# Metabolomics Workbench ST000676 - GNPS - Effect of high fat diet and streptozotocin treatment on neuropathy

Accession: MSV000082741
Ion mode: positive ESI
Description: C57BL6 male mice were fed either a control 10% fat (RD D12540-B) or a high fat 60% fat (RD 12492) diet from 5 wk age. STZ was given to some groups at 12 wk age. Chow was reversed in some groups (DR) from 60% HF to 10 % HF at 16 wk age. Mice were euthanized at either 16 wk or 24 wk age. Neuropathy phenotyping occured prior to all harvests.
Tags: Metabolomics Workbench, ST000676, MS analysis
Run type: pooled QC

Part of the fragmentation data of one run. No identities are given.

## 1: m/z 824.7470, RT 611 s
524.468 6
525.479 8
526.478 5
549.475 6
550.488 10
551.491 9
577.511 6
578.513 9
579.516 7
824.749 100

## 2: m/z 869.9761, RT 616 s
88.111 22
184.071 26
264.280 100
265.268 61
577.511 68
587.618 92
599.496 46
782.562 53
782.589 26
782.615 13

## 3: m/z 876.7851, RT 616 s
575.494 4
576.500 9
577.508 15
578.513 14
579.519 11
601.504 7
602.511 12
603.516 9
859.757 12
876.782 100

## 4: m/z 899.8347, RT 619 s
576.507 28
578.523 21
599.503 58
600.506 86
601.519 61
602.521 86
603.536 34
604.537 58
626.523 39
882.763 100

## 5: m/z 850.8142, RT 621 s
549.489 43
550.492 96
551.494 94
575.506 35
576.508 88
577.511 100
578.523 62
579.526 68
604.541 32
605.544 41

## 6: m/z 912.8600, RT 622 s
589.521 16
599.501 51
601.520 23
613.520 41
615.536 100
625.519 9
627.534 14
877.763 8
894.867 18
895.777 54

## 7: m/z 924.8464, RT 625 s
287.237 12
339.289 13
577.518 32
601.518 11
603.533 100
623.503 14
625.518 67
627.533 17
651.534 31
907.774 52

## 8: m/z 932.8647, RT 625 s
60.084 1
74.099 2
102.128 23
577.519 1
603.534 2
625.501 1
914.893 1
929.790 1
929.888 1
932.856 100

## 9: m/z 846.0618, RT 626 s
184.092 13
547.463 100
548.493 22
574.505 23
661.611 73

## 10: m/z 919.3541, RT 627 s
612.886 7
613.893 67
614.896 91
615.900 11
919.356 100

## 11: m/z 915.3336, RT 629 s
609.865 4
610.872 44
611.878 45
612.884 29
613.890 11
614.893 1
896.877 2
915.334 100

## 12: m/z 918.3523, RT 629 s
612.885 20
613.890 98
614.897 20
918.350 100

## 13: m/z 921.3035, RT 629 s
613.896 20
614.895 53
615.896 100
616.903 82

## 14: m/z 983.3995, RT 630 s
88.114 15
100.112 3
430.090 4
503.111 2
601.527 3
603.506 5
699.522 2
700.519 11
867.743 7
983.391 100

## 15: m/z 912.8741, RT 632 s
264.267 11
287.239 8
565.517 11
591.533 84
613.518 20
614.622 16
625.522 20
632.633 11
894.862 100
895.772 22

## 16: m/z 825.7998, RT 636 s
523.471 7
524.474 14
551.501 52
552.506 100
579.532 4
580.536 10

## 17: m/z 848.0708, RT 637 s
548.477 43
548.510 29
549.483 36
549.522 29
550.482 43
574.481 33
575.499 100
577.540 30
602.516 23
662.655 24

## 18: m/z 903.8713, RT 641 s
578.521 6
601.518 42
602.521 65
603.532 72
604.535 100
605.549 37
606.551 59
630.553 11
886.793 28
900.930 5

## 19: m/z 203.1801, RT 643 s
77.044 3
82.998 4
102.094 18
105.070 7
109.103 7
143.053 16
147.116 13
147.126 4
186.109 3
203.177 100

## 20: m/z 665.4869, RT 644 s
288.292 2
369.353 100
370.351 9
370.368 5

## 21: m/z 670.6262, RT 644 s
135.116 3
148.122 3
235.236 3
276.265 3
369.354 17
370.356 44
371.360 100
372.360 74
373.369 29
670.629 79

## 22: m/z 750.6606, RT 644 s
60.046 21
88.113 75
102.091 100
102.129 18
369.341 32
370.352 24
387.297 5
470.436 9
748.195 11
750.665 91

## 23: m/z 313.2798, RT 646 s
91.054 71
107.085 4
145.098 6
149.023 100
175.148 3
203.177 5
205.085 29
217.197 6
239.069 4
296.271 3

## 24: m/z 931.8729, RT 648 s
602.521 6
603.529 31
604.537 52
606.553 5
629.545 6
630.551 10
631.565 47
632.567 100
634.582 9
914.821 14

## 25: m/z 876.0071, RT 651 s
575.501 46
576.509 99
577.520 56
578.520 61
601.522 45
602.523 100
604.541 13
690.626 5
690.653 9
858.764 22

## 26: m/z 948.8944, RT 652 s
59.063 1
88.113 11
100.110 1
603.565 1
605.554 1
606.558 1
888.808 1
931.751 1
945.849 1
948.884 100

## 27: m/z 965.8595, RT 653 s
116.143 17
579.534 8
600.520 7
668.581 9
871.754 21
871.780 12
883.745 30
883.783 100
905.736 13
948.823 12

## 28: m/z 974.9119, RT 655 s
88.113 8
369.345 1
601.511 1
603.500 1
872.771 3
873.779 12
873.822 4
974.909 100

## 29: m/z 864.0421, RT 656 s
563.541 53
564.542 93
577.518 13
578.526 25
589.555 45
590.555 100
592.568 3
604.536 6
606.564 2
846.798 25

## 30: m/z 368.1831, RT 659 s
88.113 100
89.116 52
90.117 2
90.127 3
102.133 5
163.146 3
175.146 14
323.309 12
368.186 7

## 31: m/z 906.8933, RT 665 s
549.488 3
577.519 18
579.534 3
605.551 100
607.566 68
633.582 21
889.826 2

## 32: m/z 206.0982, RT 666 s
105.953 17
127.959 15
149.025 50
150.027 100
164.952 43
164.970 10
169.965 26
171.099 37
187.994 15
188.990 12

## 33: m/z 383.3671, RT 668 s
81.071 3
121.101 3
135.119 5
147.117 5
161.129 4
175.146 3
217.193 3
301.142 71
301.292 5
383.364 100

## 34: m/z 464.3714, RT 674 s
74.099 63
102.130 8
341.025 18
343.008 12
404.094 7
404.372 13
429.087 13
431.079 11
447.087 6
464.376 100

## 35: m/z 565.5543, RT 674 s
281.301 7
282.285 5
310.317 4
563.634 9
565.562 100

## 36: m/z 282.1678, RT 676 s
134.095 7
149.020 38
150.027 52
151.029 100
152.032 61
162.005 8
180.978 9
206.082 12
208.090 26
282.167 49

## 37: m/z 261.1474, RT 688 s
98.974 86
99.979 45
140.000 44
141.006 58
142.036 27
158.997 23
159.034 100
201.060 26
201.081 20
244.126 28

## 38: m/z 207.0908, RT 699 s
65.927 11
105.029 29
121.969 10
124.941 29
149.031 16
150.036 16
151.023 16
151.032 56
165.967 100
207.093 19

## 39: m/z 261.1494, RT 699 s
98.978 78
98.992 21
140.000 34
141.011 25
159.000 27
159.031 45
159.903 18
201.056 30
242.974 100
244.195 22

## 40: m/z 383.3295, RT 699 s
301.140 100
383.333 52

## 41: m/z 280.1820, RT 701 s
121.028 5
122.032 4
149.023 100
150.026 99
205.086 7
206.089 18

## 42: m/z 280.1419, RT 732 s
121.028 5
122.032 3
149.023 100
150.027 100
205.086 7
206.089 18
